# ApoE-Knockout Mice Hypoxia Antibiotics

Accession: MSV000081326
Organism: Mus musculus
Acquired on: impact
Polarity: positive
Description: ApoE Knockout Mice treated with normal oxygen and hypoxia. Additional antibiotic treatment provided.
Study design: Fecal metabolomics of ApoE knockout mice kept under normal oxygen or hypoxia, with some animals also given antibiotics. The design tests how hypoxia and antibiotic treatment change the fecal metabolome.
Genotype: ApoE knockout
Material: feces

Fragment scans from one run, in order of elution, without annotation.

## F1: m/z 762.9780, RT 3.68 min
{"ms2": [[184.073, 100.0], [104.106, 37.7], [518.321, 36.5], [459.247, 30.6], [460.253, 11.6], [519.322, 9.4], [185.077, 9.1], [515.314, 7.3], [146.980, 7.2], [313.276, 7.1], [125.002, 5.2], [478.319, 4.5], [479.335, 4.4], [515.815, 4.2], [516.313, 4.0], [762.970, 3.9], [244.167, 3.6], [459.171, 3.5], [496.343, 3.5], [760.576, 3.5], [129.105, 3.1], [204.089, 3.1], [295.267, 3.1], [533.315, 2.9], [463.763, 2.8], [334.963, 2.8], [431.247, 2.8], [474.347, 2.8], [482.724, 2.8], [515.906, 2.8], [555.175, 2.8], [515.218, 2.7], [338.650, 2.6], [477.262, 2.6], [485.772, 2.6], [518.247, 2.6]]}

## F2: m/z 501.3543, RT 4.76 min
{"ms2": [[501.353, 100.0], [109.131, 10.1], [137.095, 9.3], [120.069, 8.6], [329.200, 8.1], [483.356, 7.8], [155.016, 7.6], [184.074, 7.6], [437.209, 7.6], [499.358, 5.6]]}

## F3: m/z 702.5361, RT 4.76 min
{"ms2": [[184.075, 100.0], [133.085, 35.7], [177.115, 13.8], [364.093, 11.6], [643.993, 11.6], [185.077, 11.3], [503.295, 10.8], [415.248, 10.6], [89.061, 10.1], [125.003, 9.9], [489.107, 9.9], [87.041, 9.4], [285.168, 9.4], [369.229, 9.4], [430.810, 9.1], [283.181, 8.6], [123.085, 8.4], [177.144, 7.6], [375.277, 7.6], [488.147, 7.6], [195.140, 7.4], [221.139, 7.4], [376.323, 7.4], [437.197, 6.7]]}

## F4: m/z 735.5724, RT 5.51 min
{"ms2": [[184.074, 100.0], [379.281, 53.7], [380.284, 11.7], [185.077, 10.7], [186.078, 2.5], [381.292, 2.2]]}

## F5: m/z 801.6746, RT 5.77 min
{"ms2": [[184.074, 100.0], [401.341, 77.9], [539.521, 31.5], [538.520, 27.2], [109.064, 25.0], [402.344, 24.0], [383.330, 22.9], [540.522, 10.5], [185.079, 8.1], [178.131, 6.7], [217.162, 6.2], [403.352, 5.9], [201.163, 5.8], [203.144, 5.8], [539.447, 5.6], [299.240, 5.5], [621.488, 5.3], [326.301, 5.2], [123.077, 4.8], [385.342, 4.8], [505.332, 4.8], [308.295, 4.5], [111.119, 4.1], [227.162, 4.1], [271.201, 4.0], [145.107, 3.9], [95.082, 3.7], [111.104, 3.7], [159.125, 3.7], [203.181, 3.7], [599.500, 3.7], [739.525, 3.7], [185.141, 3.6], [104.104, 3.5], [113.060, 3.5], [538.441, 3.5]]}

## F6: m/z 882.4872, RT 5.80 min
{"ms2": [[305.981, 100.0], [882.493, 26.8], [306.984, 15.6], [577.512, 14.8], [184.077, 14.0], [417.038, 8.8], [723.496, 8.8], [104.094, 8.4], [880.504, 8.4], [170.904, 8.2], [146.979, 7.0], [578.497, 7.0], [600.251, 7.0], [603.515, 7.0], [104.110, 6.6], [204.098, 6.6], [245.125, 6.6], [275.199, 6.6], [286.001, 6.6], [303.982, 6.6], [694.486, 6.6], [525.255, 6.4], [98.103, 6.2], [314.279, 6.2], [516.318, 6.2], [109.098, 6.0], [280.273, 6.0], [283.020, 6.0], [301.023, 6.0], [536.696, 6.0], [782.595, 6.0], [605.559, 5.8], [447.223, 5.2], [579.539, 4.8], [283.999, 4.6], [752.536, 4.2]]}

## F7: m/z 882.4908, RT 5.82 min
{"ms2": [[305.980, 100.0], [306.982, 30.6], [882.491, 27.5], [284.004, 18.4], [604.556, 14.0], [783.573, 13.8], [104.106, 13.2], [752.516, 12.2], [246.906, 11.2], [164.998, 10.4], [93.075, 10.1], [782.564, 9.9], [86.090, 9.6], [599.495, 9.6], [144.071, 8.6], [478.355, 8.6], [626.258, 8.6], [286.990, 8.3], [565.514, 8.3], [643.427, 8.3], [880.470, 8.3], [151.148, 8.1], [303.989, 8.1], [821.909, 7.8], [861.644, 7.8], [577.515, 7.3], [283.023, 7.0], [307.987, 7.0], [311.243, 7.0], [289.986, 6.5], [457.245, 6.5], [605.551, 6.5], [346.005, 5.7], [603.530, 5.7], [613.471, 5.7], [554.257, 5.5]]}

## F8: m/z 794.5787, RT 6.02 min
{"ms2": [[184.074, 100.0], [146.981, 34.9], [538.522, 22.8], [737.508, 17.5], [577.514, 17.1], [164.995, 16.1], [185.077, 11.7], [724.499, 9.0], [227.144, 8.8], [782.561, 8.6], [625.510, 8.3], [599.506, 8.1], [783.579, 8.1], [553.170, 7.9], [748.511, 7.7], [792.571, 7.3], [86.096, 6.9], [141.134, 6.9], [340.911, 6.9], [613.532, 6.9], [735.508, 6.9], [88.042, 6.5], [158.023, 6.5], [300.288, 6.5], [723.333, 6.3], [591.534, 6.1], [614.594, 6.1], [734.534, 5.8], [611.424, 5.6], [578.505, 5.2], [605.535, 5.2], [723.496, 5.0], [775.525, 5.0], [627.534, 4.8], [612.558, 4.6], [544.514, 4.4]]}

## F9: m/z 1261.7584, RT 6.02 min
{"ms2": [[366.139, 100.0], [204.088, 69.8], [186.074, 21.0], [367.142, 19.9], [205.088, 14.1], [138.056, 13.7], [168.067, 11.9], [144.064, 8.2], [572.532, 7.6], [782.568, 7.5], [368.135, 6.8], [126.056, 6.2], [555.532, 5.3], [783.574, 5.3], [554.506, 4.2], [784.444, 4.1], [300.291, 3.8], [723.489, 3.7], [796.627, 3.7], [146.980, 3.6], [783.446, 3.6], [798.590, 3.6], [850.556, 3.6], [145.072, 3.5], [573.532, 3.5], [215.131, 3.5], [577.506, 3.5], [365.995, 3.3], [285.145, 3.1], [1243.766, 3.1], [366.031, 3.0], [410.750, 3.0], [725.949, 3.0], [536.508, 2.9], [751.893, 2.9], [222.096, 2.8]]}

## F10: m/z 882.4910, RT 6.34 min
{"ms2": [[305.981, 100.0], [882.493, 29.2], [303.986, 12.3], [306.981, 8.0], [283.995, 7.8], [286.002, 5.7], [104.109, 5.5], [323.037, 5.5], [613.482, 5.1], [189.096, 5.0], [265.984, 4.7], [289.991, 4.7], [179.118, 4.6], [577.517, 4.6], [87.101, 4.4], [125.051, 4.4], [283.021, 4.4], [156.948, 4.3], [605.555, 4.2], [191.169, 4.1], [204.889, 4.1], [325.004, 4.1], [560.260, 3.9], [626.263, 3.9], [723.290, 3.9], [290.968, 3.8], [331.183, 3.8], [454.284, 3.8], [540.546, 3.8], [630.266, 3.8], [146.981, 3.7], [607.560, 3.7], [782.574, 3.7], [184.071, 3.3], [602.250, 3.3], [599.514, 3.2]]}

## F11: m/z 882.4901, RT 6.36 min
{"ms2": [[305.981, 100.0], [882.493, 32.7], [306.981, 15.7], [283.998, 11.4], [104.111, 8.8], [579.524, 7.0], [146.981, 6.6], [266.994, 6.1], [605.553, 6.1], [86.098, 6.0], [303.990, 6.0], [745.442, 5.9], [329.902, 5.6], [246.909, 5.4], [524.229, 5.4], [627.570, 5.4], [853.307, 5.4], [208.932, 5.1], [303.118, 5.1], [286.939, 5.0], [268.006, 4.8], [290.992, 4.8], [313.267, 4.8], [269.004, 4.7], [305.924, 4.7], [307.984, 4.7], [583.436, 4.7], [600.222, 4.7], [285.000, 4.6], [523.000, 4.6], [811.595, 4.6], [577.257, 4.4], [607.534, 4.4], [862.856, 4.4], [265.261, 4.3], [307.949, 4.3]]}

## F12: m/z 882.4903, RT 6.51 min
{"ms2": [[305.981, 100.0], [882.492, 21.7], [95.074, 9.8], [284.000, 9.8], [303.995, 8.1], [306.984, 7.3], [104.104, 7.2], [578.518, 7.2], [577.519, 6.6], [289.989, 5.7], [206.062, 5.4], [307.985, 5.3], [266.014, 4.8], [246.892, 4.5], [284.995, 4.4], [341.303, 4.2], [220.036, 4.1], [598.574, 4.1], [468.528, 4.0], [150.119, 3.9], [282.284, 3.9], [605.555, 3.9], [823.474, 3.9], [267.259, 3.8], [353.318, 3.8], [631.276, 3.8], [105.112, 3.6], [229.826, 3.6], [497.191, 3.6], [135.039, 3.5], [146.977, 3.5], [526.298, 3.5], [268.008, 3.4], [283.970, 3.4], [454.291, 3.4], [780.540, 3.2]]}

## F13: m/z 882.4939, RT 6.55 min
{"ms2": [[305.981, 100.0], [882.495, 22.3], [306.980, 18.7], [303.987, 12.8], [246.907, 5.6], [577.515, 4.6], [283.999, 4.0], [104.082, 3.7], [184.074, 3.7], [880.484, 3.7], [97.065, 3.6], [778.538, 3.6], [337.285, 3.4], [782.559, 3.4], [233.198, 3.3], [86.100, 3.2], [97.104, 3.2], [106.111, 3.2], [604.539, 3.2], [225.218, 3.2], [228.900, 3.2], [365.040, 3.2], [281.986, 3.1], [324.972, 3.1], [104.105, 3.0], [121.101, 3.0], [186.082, 3.0], [269.993, 3.0], [605.548, 3.0], [285.999, 2.9], [79.928, 2.8], [181.026, 2.8], [309.068, 2.8], [665.424, 2.8], [147.986, 2.7], [265.259, 2.7]]}

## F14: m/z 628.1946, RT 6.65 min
{"ms2": [[355.069, 100.0], [223.065, 61.8], [299.062, 52.1], [285.010, 43.0], [225.044, 37.7], [356.071, 31.1], [359.028, 26.2], [357.066, 21.8], [167.057, 19.7], [372.104, 15.3], [267.000, 14.7], [300.061, 13.7], [303.021, 13.6], [371.102, 13.4], [281.051, 12.7], [224.062, 12.6], [373.080, 10.3], [301.060, 9.9], [282.053, 9.4], [374.082, 9.3], [226.039, 8.5], [268.004, 8.5], [341.021, 8.2], [342.019, 7.7], [286.013, 7.6], [360.029, 7.6], [227.034, 7.3], [429.091, 7.2], [268.974, 6.9], [168.061, 6.5], [287.005, 6.5], [563.370, 6.3], [207.032, 5.7], [304.021, 5.5], [149.046, 5.5], [447.294, 5.2]]}

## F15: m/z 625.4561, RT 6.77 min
{"ms2": [[622.029, 100.0], [623.031, 36.2], [540.005, 11.5], [477.991, 10.3], [331.957, 8.2], [455.991, 8.1], [541.010, 7.4], [558.010, 5.2], [117.091, 4.3], [456.985, 4.1], [167.942, 4.0], [311.944, 4.0], [415.974, 4.0], [144.000, 3.8], [371.245, 3.5], [393.974, 3.5], [478.987, 3.4], [359.034, 3.3], [411.982, 3.2], [559.025, 3.2], [621.868, 3.2], [622.613, 3.2], [125.993, 3.2], [351.965, 3.1], [352.953, 3.1], [353.911, 3.0], [269.945, 2.9], [395.974, 2.9], [287.959, 2.7], [413.971, 2.7], [223.070, 2.6], [328.966, 2.6], [389.253, 2.6], [247.934, 2.5], [274.939, 2.4], [133.097, 2.3]]}

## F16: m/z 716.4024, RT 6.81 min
{"ms2": [[119.085, 100.0], [184.075, 23.4], [303.183, 13.4], [263.117, 12.3], [133.065, 10.4], [129.057, 8.6], [169.015, 8.2], [185.100, 8.1], [111.042, 7.9], [219.085, 7.7], [285.173, 7.5], [699.370, 7.5], [395.210, 7.3], [700.368, 6.9], [237.100, 6.3], [91.057, 5.6], [271.129, 5.6], [304.187, 5.6], [120.088, 5.1], [127.041, 5.1], [119.130, 5.0], [157.106, 5.0], [169.034, 5.0], [431.229, 5.0], [107.083, 4.9], [285.122, 4.9], [81.032, 4.7], [251.117, 4.7], [713.475, 4.7], [115.057, 4.6], [173.009, 4.6], [221.105, 4.6], [407.496, 4.6], [497.206, 4.5], [181.034, 4.3], [229.123, 4.3]]}

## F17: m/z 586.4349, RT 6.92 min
{"ms2": [[474.316, 100.0], [418.254, 44.0], [475.319, 32.5], [530.370, 31.5], [558.020, 14.4], [531.376, 14.1], [419.255, 13.6], [586.429, 12.5], [181.876, 10.4], [362.187, 10.4], [582.869, 9.4], [300.152, 8.9], [264.302, 8.0], [475.393, 8.0], [90.977, 7.8], [304.304, 7.8], [306.127, 7.8], [466.371, 7.3], [584.321, 7.3], [175.035, 7.1], [226.092, 7.1], [305.166, 7.1], [324.200, 6.6], [476.313, 6.4], [299.135, 5.2], [363.185, 5.2], [418.165, 4.9]]}

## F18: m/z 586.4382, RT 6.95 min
{"ms2": [[474.311, 100.0], [530.371, 47.1], [418.251, 42.6], [475.316, 31.0], [362.184, 18.4], [586.437, 14.2], [419.253, 13.7], [558.010, 11.1], [531.384, 8.7], [418.176, 8.5], [476.318, 8.5], [305.222, 7.9], [342.217, 7.4], [184.894, 7.0], [583.388, 5.9], [393.658, 5.7], [557.949, 5.7], [347.128, 5.5], [101.074, 5.2], [174.035, 5.2], [479.327, 5.2], [492.318, 5.2], [583.879, 5.2], [270.187, 5.0], [308.232, 5.0], [299.143, 4.9], [306.121, 4.5], [530.303, 3.4]]}

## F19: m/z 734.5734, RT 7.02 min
{"ms2": [[184.074, 100.0], [282.280, 74.9], [554.513, 55.3], [555.520, 36.5], [300.288, 32.4], [264.271, 28.5], [572.516, 26.4], [536.497, 17.6], [518.497, 13.3], [283.285, 11.6], [272.258, 11.3], [318.299, 9.6], [108.048, 8.7], [265.255, 8.0], [95.084, 7.8], [519.494, 7.8], [270.278, 7.6], [538.521, 7.6], [265.269, 6.9], [139.145, 6.7], [536.455, 6.7], [185.078, 6.4], [250.258, 6.4], [253.272, 6.4], [266.254, 6.4], [273.267, 6.4], [300.246, 6.4], [207.139, 6.2], [124.984, 6.0], [208.058, 6.0], [115.074, 5.8], [117.093, 5.8], [149.120, 5.8], [344.262, 5.8], [459.789, 5.8], [159.059, 5.6]]}

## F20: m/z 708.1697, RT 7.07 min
{"ms2": [[184.073, 100.0], [301.066, 36.4], [708.167, 26.0], [356.070, 20.2], [185.080, 19.2], [225.063, 16.0], [287.006, 15.1], [358.074, 13.9], [223.068, 12.3], [299.057, 12.3], [302.066, 12.1], [270.001, 10.9], [357.068, 10.7], [117.093, 9.7], [430.091, 9.7], [268.004, 9.5], [361.022, 9.5], [227.043, 9.1], [343.014, 8.9], [224.068, 8.5], [373.084, 8.5], [374.078, 8.5], [375.085, 8.1], [409.263, 8.1], [302.021, 7.7], [361.097, 7.5], [531.873, 7.5], [360.027, 7.3], [269.000, 7.1], [533.836, 7.1], [706.455, 7.1], [151.084, 6.7], [493.296, 6.5], [670.922, 6.5], [146.113, 6.3], [150.046, 6.1]]}

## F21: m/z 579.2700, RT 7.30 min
{"ms2": [[164.922, 100.0], [142.940, 26.5], [182.933, 11.0], [216.921, 9.8], [294.286, 8.8], [511.295, 8.6], [523.164, 8.4], [123.116, 7.9], [137.128, 7.9], [281.238, 7.9], [164.887, 7.4], [166.910, 7.4], [325.123, 7.2], [144.935, 6.2], [95.084, 6.0]]}

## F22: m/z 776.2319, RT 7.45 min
{"ms2": [[355.072, 100.0], [299.062, 62.3], [359.030, 43.0], [371.102, 34.8], [223.065, 33.7], [429.089, 25.3], [285.009, 22.4], [357.069, 21.1], [356.069, 21.0], [300.063, 20.5], [225.045, 17.0], [167.057, 14.2], [297.086, 14.0], [301.058, 13.6], [360.030, 13.5], [303.023, 13.2], [373.082, 12.9], [281.054, 12.7], [361.029, 10.8], [372.101, 10.6], [341.019, 9.2], [430.085, 7.7], [239.095, 7.6], [224.064, 7.4], [374.077, 7.3], [149.046, 6.5], [431.088, 6.4], [268.979, 6.1], [184.073, 5.8], [342.018, 5.4], [185.073, 5.3], [445.123, 4.9], [286.013, 4.7], [227.034, 4.5], [226.049, 3.8], [709.524, 3.8]]}

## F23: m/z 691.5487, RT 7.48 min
{"ms2": [[691.544, 100.0], [675.438, 10.2], [667.792, 9.9], [191.183, 9.4], [470.384, 9.4], [354.271, 8.9], [514.294, 8.1], [630.552, 8.1], [226.946, 7.8], [233.171, 7.8], [264.271, 7.8], [361.261, 7.8], [476.793, 7.8], [560.509, 7.3], [218.920, 6.2], [667.455, 6.2], [353.266, 5.2]]}

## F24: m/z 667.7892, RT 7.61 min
{"ms2": [[667.786, 100.0], [447.293, 48.3], [389.253, 44.5], [621.418, 40.6], [505.343, 33.7], [563.377, 32.5], [526.350, 30.7], [175.136, 26.9], [496.821, 26.6], [448.291, 26.0], [380.245, 25.7], [438.289, 23.9], [496.332, 23.3], [583.895, 22.7], [487.312, 22.1], [409.765, 21.8], [157.124, 20.3], [313.203, 19.4], [115.075, 19.1], [640.426, 18.8], [291.213, 17.9], [409.270, 17.9], [666.211, 17.0], [525.347, 16.7], [215.125, 16.4], [439.290, 16.1], [186.128, 14.3], [226.951, 14.3], [310.298, 14.0], [331.205, 13.4], [390.242, 13.4], [554.363, 13.4], [389.221, 13.1], [545.370, 12.8], [583.398, 12.5]]}

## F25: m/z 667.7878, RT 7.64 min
{"ms2": [[667.782, 100.0], [447.288, 36.5], [563.377, 35.8], [505.335, 30.9], [389.251, 30.6], [409.272, 26.3], [438.292, 23.6], [390.255, 22.4], [467.305, 21.3], [117.089, 20.1], [621.422, 20.1], [496.328, 18.6], [445.280, 16.8], [466.292, 15.3], [380.244, 14.9], [429.280, 14.3], [506.327, 14.1], [525.352, 13.7], [331.202, 12.6], [255.154, 11.6], [233.179, 11.2], [313.201, 11.0], [664.570, 11.0], [186.130, 10.4], [215.158, 10.4], [409.774, 9.9], [603.416, 9.9], [99.084, 9.5], [623.415, 9.5], [408.747, 8.9], [438.374, 8.9], [496.838, 8.9], [583.388, 8.5]]}

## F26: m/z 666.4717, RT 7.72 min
{"ms2": [[117.091, 100.0], [447.294, 81.0], [438.288, 56.0], [175.133, 49.5], [438.792, 49.5], [621.418, 48.5], [409.267, 41.5], [505.331, 39.0], [603.402, 34.0], [664.573, 34.0], [331.208, 33.0], [554.367, 30.5], [389.257, 29.5], [663.458, 29.0], [118.093, 28.0], [274.173, 28.0], [563.371, 28.0], [622.430, 28.0], [380.244, 27.5], [390.251, 27.0], [496.328, 27.0], [564.373, 27.0], [291.218, 26.5], [329.198, 26.0], [371.233, 26.0], [233.176, 25.5], [429.290, 25.5], [525.849, 24.5], [458.314, 24.0], [409.758, 23.5], [504.320, 23.5], [467.310, 23.0], [554.856, 23.0], [600.574, 23.0], [640.930, 23.0], [467.822, 22.5]]}

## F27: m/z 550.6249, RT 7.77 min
{"ms2": [[550.628, 100.0], [298.352, 13.4], [348.283, 7.5], [144.984, 7.3], [299.361, 7.1], [97.043, 6.9], [218.191, 6.7], [437.107, 6.7], [442.155, 6.3], [216.919, 6.1], [208.893, 5.9]]}
